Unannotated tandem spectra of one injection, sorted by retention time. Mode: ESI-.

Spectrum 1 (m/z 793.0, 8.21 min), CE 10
strong (>30%): 325.0 359.0 411.0 522.9 532.9 548.9 562.9 588.9 626.9 792.8

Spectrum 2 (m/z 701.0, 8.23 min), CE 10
strong (>30%): 436.9 496.9 516.9 536.9 620.9 640.9 660.9 680.9 700.9
medium (5-30%): 476.9

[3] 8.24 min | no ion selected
strong (>30%): 358.9 408.7 507.4 576.3 778.1 804.6
medium (5-30%): 340.5 354.8 380.8 419.0

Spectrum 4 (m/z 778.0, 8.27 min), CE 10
strong (>30%): 255.2 324.0 379.9 480.2 513.9 556.4 658.0 697.9 737.9 777.9

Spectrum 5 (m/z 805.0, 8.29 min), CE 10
strong (>30%): 305.0 521.0 531.8 540.9 550.8 559.1 576.9 620.9 764.9 784.9

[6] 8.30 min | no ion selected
strong (>30%): 342.0 358.9 511.0
medium (5-30%): 300.8 322.0 353.7 405.1 418.8 442.0 501.4

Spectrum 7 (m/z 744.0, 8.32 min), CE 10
strong (>30%): 332.1 468.0 500.0 538.0 560.0 604.0 663.9 683.9 704.0 743.9

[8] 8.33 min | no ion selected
strong (>30%): 319.5 340.1 358.7 367.8 395.0 517.1 587.0 630.4 778.7 804.8

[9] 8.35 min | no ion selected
strong (>30%): 301.3 323.9 338.9 354.4 358.9 398.8 419.2 442.4 470.0 604.0

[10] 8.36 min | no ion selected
strong (>30%): 359.0 386.9 837.0
medium (5-30%): 301.4 339.0 351.4 422.6 431.3 436.7 532.6

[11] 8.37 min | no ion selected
strong (>30%): 314.6 321.7 343.3 358.7 426.4 453.2
medium (5-30%): 334.9 470.4 477.2 718.2

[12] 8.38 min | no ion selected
strong (>30%): 358.7
medium (5-30%): 319.7 384.7 392.6 399.1 404.5 419.3 488.2 797.1 806.0

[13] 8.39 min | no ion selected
strong (>30%): 302.9 338.1
medium (5-30%): 315.7 320.9 384.6 389.7 404.3 474.5 605.3 779.5

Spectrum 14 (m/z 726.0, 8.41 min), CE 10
strong (>30%): 366.0 502.0 565.9 602.0 619.9 665.9 685.9 705.9 725.9
medium (5-30%): 462.9

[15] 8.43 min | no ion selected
strong (>30%): 358.6 378.3 398.4 455.0 511.9
medium (5-30%): 301.1 431.3 532.1 618.0 699.4

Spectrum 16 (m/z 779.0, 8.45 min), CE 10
strong (>30%): 255.2 405.0 535.0 554.9 575.0 594.9 615.0 634.9 698.8 778.9

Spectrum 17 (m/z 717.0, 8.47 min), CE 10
strong (>30%): 418.9 420.9 429.0 439.0 446.9 596.8 616.9 676.9 696.9 716.9

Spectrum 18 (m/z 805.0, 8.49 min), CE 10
strong (>30%): 313.0 357.0 435.0 476.9 600.9 704.9 744.9 764.9 784.9 804.8

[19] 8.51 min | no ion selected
strong (>30%): 322.5 351.1 358.8 389.0 405.0 437.5 532.5 538.0 603.0 714.1

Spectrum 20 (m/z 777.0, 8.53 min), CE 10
strong (>30%): 333.0 445.0 492.9 512.9 552.9 592.9 612.9 616.9 756.9 776.9

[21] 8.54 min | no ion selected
strong (>30%): 302.3 339.0 359.1 430.8
medium (5-30%): 322.7 365.6 391.1 442.8 458.0 628.0

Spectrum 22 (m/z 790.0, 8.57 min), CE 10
strong (>30%): 421.9 465.0 565.9 585.9 605.8 630.0 689.9 709.9 769.9 789.9

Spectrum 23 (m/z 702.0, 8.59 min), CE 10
strong (>30%): 478.0 701.9
medium (5-30%): 344.9 424.0 438.0 445.9 518.0 561.9 621.9 681.8

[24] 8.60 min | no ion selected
strong (>30%): 338.9 358.9 569.0 778.6
medium (5-30%): 301.5 320.6 370.6 405.2 476.5 491.1

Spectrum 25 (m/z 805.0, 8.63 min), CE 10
strong (>30%): 527.0 541.0 580.9 600.9 620.9 744.9 784.8 804.9
medium (5-30%): 444.9 764.8

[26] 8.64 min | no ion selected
strong (>30%): 302.1 319.6 354.4 358.8 378.9 396.1 718.4 778.9
medium (5-30%): 340.1 598.4

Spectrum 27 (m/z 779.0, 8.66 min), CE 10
strong (>30%): 305.0 515.0 526.9 528.9 554.9 575.0 594.9 634.9 758.9 778.9

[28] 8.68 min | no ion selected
strong (>30%): 358.9 532.4 780.7
medium (5-30%): 303.8 320.0 340.9 427.2 438.5 486.3 789.8

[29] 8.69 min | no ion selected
strong (>30%): 341.3 346.8 359.2 378.9 397.7 442.0 513.0 556.4
medium (5-30%): 314.4 335.2

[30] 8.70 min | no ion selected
strong (>30%): 302.0 317.1 361.0 508.0
medium (5-30%): 340.2 419.0 451.2 534.6 546.4 621.1

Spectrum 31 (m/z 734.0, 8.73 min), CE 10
strong (>30%): 436.9 462.1 489.9 569.9 573.9 589.9 633.9 674.0 734.0
medium (5-30%): 593.9

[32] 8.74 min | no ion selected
strong (>30%): 302.3 358.9 404.0 456.3 537.5 555.4 600.4 718.8 779.0
medium (5-30%): 379.3

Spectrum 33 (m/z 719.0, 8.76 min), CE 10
strong (>30%): 450.9 488.9 514.9 534.9 598.9 638.9 658.9 698.9 718.9 719.3

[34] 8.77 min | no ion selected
strong (>30%): 302.3 322.4 339.2 358.9 365.2 399.0 420.0 435.8 515.7 805.0

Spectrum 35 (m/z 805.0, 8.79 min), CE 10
strong (>30%): 355.0 528.9 540.9 557.0 578.9 581.0 600.9 640.8 784.9 804.9

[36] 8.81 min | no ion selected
strong (>30%): 301.0 315.1 322.0 338.5 358.5
medium (5-30%): 344.0 362.8 439.6 500.4 531.8

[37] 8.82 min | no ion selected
strong (>30%): 322.4 359.0 387.0 462.5
medium (5-30%): 302.7 378.7 530.2 594.0 778.2 966.2

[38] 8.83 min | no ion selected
strong (>30%): 320.8 359.1 371.2 378.8 531.6 668.2
medium (5-30%): 338.8 384.4 404.6 418.5

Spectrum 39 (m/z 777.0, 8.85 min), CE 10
strong (>30%): 487.0 573.0 592.9 612.9 636.9 656.9 716.9 736.9 756.9 776.9

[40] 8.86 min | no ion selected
strong (>30%): 342.9 358.3 453.0 466.3 593.1
medium (5-30%): 301.5 320.1 408.0 418.4 779.0

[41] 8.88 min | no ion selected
strong (>30%): 320.3 398.9 428.9 532.0
medium (5-30%): 314.6 341.1 359.0 389.6 719.3 778.8

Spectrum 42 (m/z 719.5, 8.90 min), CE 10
strong (>30%): 393.0 395.0 699.0 719.4 719.9
medium (5-30%): 376.9 488.0 535.0 661.3 700.0

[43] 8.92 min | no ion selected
strong (>30%): 319.9 322.9 339.6 358.5 491.2 778.5
medium (5-30%): 301.2 379.8 398.7 727.0

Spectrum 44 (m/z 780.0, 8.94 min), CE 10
strong (>30%): 476.0 478.0 500.0 536.0 571.9 613.9 699.9 719.9 739.9 779.9

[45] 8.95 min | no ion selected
strong (>30%): 301.2 317.5 338.0 341.8 359.6 419.5 584.0 805.1
medium (5-30%): 387.7 516.0

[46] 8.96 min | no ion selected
strong (>30%): 302.7 359.0 372.4 399.4 407.2 418.7 521.0 778.2
medium (5-30%): 320.0 339.2

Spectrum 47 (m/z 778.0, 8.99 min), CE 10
strong (>30%): 255.3 335.0 385.0 413.0 442.0 480.2 534.0 573.9 697.9 777.9

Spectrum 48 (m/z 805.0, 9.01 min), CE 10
strong (>30%): 341.0 501.0 520.9 537.0 601.0 620.9 684.9 724.9 784.9 804.9

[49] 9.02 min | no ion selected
strong (>30%): 314.6 359.0 379.1 463.0 778.8
medium (5-30%): 402.0 419.0 532.1 575.0 746.0

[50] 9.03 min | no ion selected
strong (>30%): 303.6 340.1 377.2 386.0 398.9 406.4 424.0 520.6 732.0 804.4

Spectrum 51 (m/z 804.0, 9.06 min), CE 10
strong (>30%): 255.2 507.9 617.9 619.9 622.0 657.9 683.8 803.9 804.3
medium (5-30%): 496.0

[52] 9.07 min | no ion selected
strong (>30%): 324.7 330.2 358.9 381.0 399.3 402.0 492.0 534.0 567.7 778.4

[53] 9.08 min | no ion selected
strong (>30%): 358.3 405.4 427.6 446.5 455.3 527.2 531.2 718.4 778.8 803.8

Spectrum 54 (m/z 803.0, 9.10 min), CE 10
strong (>30%): 436.9 447.0 464.9 507.0 559.0 578.9 598.9 662.9 782.9 802.9

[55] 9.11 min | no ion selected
strong (>30%): 344.0 358.9 364.5 383.2 460.0 505.2 518.3 531.5 841.7
medium (5-30%): 404.0

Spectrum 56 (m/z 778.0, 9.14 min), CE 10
strong (>30%): 255.2 400.0 445.9 506.0 509.0 591.9 634.2 718.4 757.8 777.8

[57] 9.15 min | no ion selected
strong (>30%): 318.4 358.9 379.1 400.8 428.2 452.5
medium (5-30%): 316.0 446.7 467.2 807.0

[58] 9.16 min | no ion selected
strong (>30%): 341.2 388.6 424.0 431.2 459.0 527.1 779.5
medium (5-30%): 314.7 359.2 446.8

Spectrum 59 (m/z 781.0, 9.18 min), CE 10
strong (>30%): 411.0 556.9 576.9 597.0 620.9 640.9 680.8 740.9 760.9 780.9

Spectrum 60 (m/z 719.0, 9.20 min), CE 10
strong (>30%): 494.9 515.0 555.0 578.9 638.9 640.9 658.9 678.8 698.9 718.9

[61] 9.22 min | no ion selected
strong (>30%): 358.3 403.3 702.2 805.2
medium (5-30%): 302.3 320.8 371.5 448.6 567.6 778.1

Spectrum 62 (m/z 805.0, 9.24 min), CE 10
strong (>30%): 512.9 531.0 541.0 560.9 578.9 601.0 640.9 685.0 784.9 804.8

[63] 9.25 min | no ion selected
strong (>30%): 319.6 338.9 348.0 359.0 390.0 405.5 488.0 717.9
medium (5-30%): 506.5 778.9

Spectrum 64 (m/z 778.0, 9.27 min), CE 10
strong (>30%): 255.2 440.0 504.1 515.8 597.9 613.8 617.8 718.4 777.9 778.2

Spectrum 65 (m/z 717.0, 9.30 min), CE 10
strong (>30%): 416.9 444.9 472.9 492.9 509.0 612.9 656.9 676.9 696.9 716.9

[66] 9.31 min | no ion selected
strong (>30%): 319.4 338.5 363.2 404.4 419.0 479.0 779.2
medium (5-30%): 359.0 370.6 378.1

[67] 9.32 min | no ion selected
strong (>30%): 302.5 339.0 355.2 359.4 390.9 424.9 470.0 766.0
medium (5-30%): 384.8 464.8

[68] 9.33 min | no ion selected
strong (>30%): 335.7 362.2 385.2 404.9 428.0
medium (5-30%): 342.8 415.5 466.0 718.3 779.1

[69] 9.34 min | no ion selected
strong (>30%): 303.5 314.9 339.3 358.8 379.5 419.2 438.9 488.2 496.0 533.0

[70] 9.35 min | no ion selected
strong (>30%): 339.1 345.9 357.7 378.9 417.4 435.4
medium (5-30%): 410.4 595.0 778.6 793.0

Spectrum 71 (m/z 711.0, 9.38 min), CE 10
strong (>30%): 321.0 416.9 428.9 466.9 506.9 526.9 550.9 650.9 690.9 710.9

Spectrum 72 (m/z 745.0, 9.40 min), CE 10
strong (>30%): 441.0 444.9 461.0 463.0 476.9 560.9 625.0 684.9 724.9 744.9

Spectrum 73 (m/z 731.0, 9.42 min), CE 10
strong (>30%): 359.0 425.1 496.8 524.9 526.9 570.9 610.9 670.9 690.9 730.9

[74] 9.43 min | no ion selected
strong (>30%): 358.6 778.2
medium (5-30%): 323.2 340.1 386.2 404.8 420.7 492.7 531.0 753.0

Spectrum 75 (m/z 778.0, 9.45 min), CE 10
strong (>30%): 255.2 361.0 480.2 592.0 616.9 718.4 738.0 757.9 777.9 778.3

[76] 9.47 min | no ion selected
strong (>30%): 321.1 359.2 778.9
medium (5-30%): 302.0 344.9 447.1 584.2 602.6 792.0 805.3

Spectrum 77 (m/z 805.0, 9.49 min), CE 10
strong (>30%): 560.9 600.9 804.9 805.3
medium (5-30%): 365.0 389.1 501.0 541.0 578.9 660.9

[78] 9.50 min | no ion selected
strong (>30%): 320.0 338.1 351.4 358.9 368.0 398.9 455.1 718.0 804.7
medium (5-30%): 315.1

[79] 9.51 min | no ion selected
strong (>30%): 303.0 334.5 340.7 358.7 422.0 778.7
medium (5-30%): 450.0 613.2 651.4 910.8

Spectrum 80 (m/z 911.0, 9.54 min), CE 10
strong (>30%): 337.1 345.0 456.9 514.9 599.0 646.8 742.8 810.9 850.9 910.9

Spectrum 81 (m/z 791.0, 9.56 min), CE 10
strong (>30%): 298.9 399.0 416.9 537.0 547.0 562.9 586.9 591.0 630.0 790.9

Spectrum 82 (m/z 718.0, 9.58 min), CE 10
strong (>30%): 407.9 473.9 557.9 637.9 657.9 697.9 718.0
medium (5-30%): 255.3 324.0 448.1

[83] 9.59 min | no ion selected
strong (>30%): 339.5 358.8 399.0 805.1
medium (5-30%): 316.8 420.3 504.6 520.2 548.8 585.8

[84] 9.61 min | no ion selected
strong (>30%): 303.2 322.0 340.5 359.2 378.3 408.4 430.9 462.4 638.0 779.0

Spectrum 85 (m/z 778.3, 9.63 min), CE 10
strong (>30%): 255.2 406.9 717.9 718.4
medium (5-30%): 440.9 461.0 480.3 533.8 637.9 697.9

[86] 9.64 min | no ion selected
strong (>30%): 340.9 358.9
medium (5-30%): 302.6 405.2 418.8 446.4 637.6 653.5 716.4 897.0

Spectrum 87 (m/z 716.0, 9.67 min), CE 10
strong (>30%): 471.9 492.0 551.9 576.0 615.9 635.9 655.9 675.9 695.9 715.9

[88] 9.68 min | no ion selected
strong (>30%): 301.6 322.8 340.2 358.9 432.3 637.9 651.6 778.6
medium (5-30%): 459.0 705.4

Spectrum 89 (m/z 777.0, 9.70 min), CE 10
strong (>30%): 486.9 552.9 696.9 716.9 757.0 776.9
medium (5-30%): 379.0 404.0 512.9 572.9

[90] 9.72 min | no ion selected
strong (>30%): 314.6 342.7 358.8 378.8 398.0 532.8 652.8 745.0 778.1 805.1

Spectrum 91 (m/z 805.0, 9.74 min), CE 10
strong (>30%): 149.1 223.1 450.9 458.9 486.8 500.9 524.9 641.0 784.8 804.9

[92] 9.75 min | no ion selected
strong (>30%): 358.3
medium (5-30%): 322.8 341.7 347.0 399.2 421.1 532.9 541.5 720.5 779.4

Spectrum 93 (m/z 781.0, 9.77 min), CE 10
strong (>30%): 536.9 548.9 680.8 760.9 780.9
medium (5-30%): 580.8 596.9 636.9 660.9 740.9

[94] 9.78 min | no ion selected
strong (>30%): 322.9 358.8 388.0 409.0 687.0 778.3 804.7
medium (5-30%): 342.4 430.0 547.4

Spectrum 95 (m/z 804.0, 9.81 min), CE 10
strong (>30%): 149.2 223.1 281.2 299.0 580.0 703.9 724.0 744.4 783.9 804.0

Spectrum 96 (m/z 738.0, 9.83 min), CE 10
strong (>30%): 381.0 396.0 473.9 506.0 513.9 533.7 573.9 657.9 717.9 737.9

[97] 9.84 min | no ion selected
strong (>30%): 342.8 357.7 367.1 376.9 386.9 404.3 446.9 615.0 637.6 751.0

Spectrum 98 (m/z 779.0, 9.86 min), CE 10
strong (>30%): 303.1 480.9 534.9 554.9 575.0 654.9 679.0 740.8 758.9 779.0

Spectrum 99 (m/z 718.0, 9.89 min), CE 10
strong (>30%): 312.3 313.3 657.9 717.9
medium (5-30%): 489.9 514.0 618.0 637.9 677.9 697.9

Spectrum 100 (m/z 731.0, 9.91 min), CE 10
strong (>30%): 426.9 439.0 466.9 478.9 610.9 630.9 651.0 670.9 710.8 731.0

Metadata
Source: Mus musculus
MS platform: ABI Sciex 5500 QTrap
Preparation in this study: Lens homogenized in PBS, chloroform/methanol extraction with NaCl phase separation, dried organic phase reconstituted in chloroform/methanol; reversed-phase C18 LC, negative mode on ABI Sciex 5500 QTrap (EMS with IDA, precursor scans).
Method: precursor scan 255, negative mode, C18
Time: embryonic day 18.5
Material: embryonic eye lens
Genotype: Gpx4 knockout
Run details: sample source: Eye lens tissue
Data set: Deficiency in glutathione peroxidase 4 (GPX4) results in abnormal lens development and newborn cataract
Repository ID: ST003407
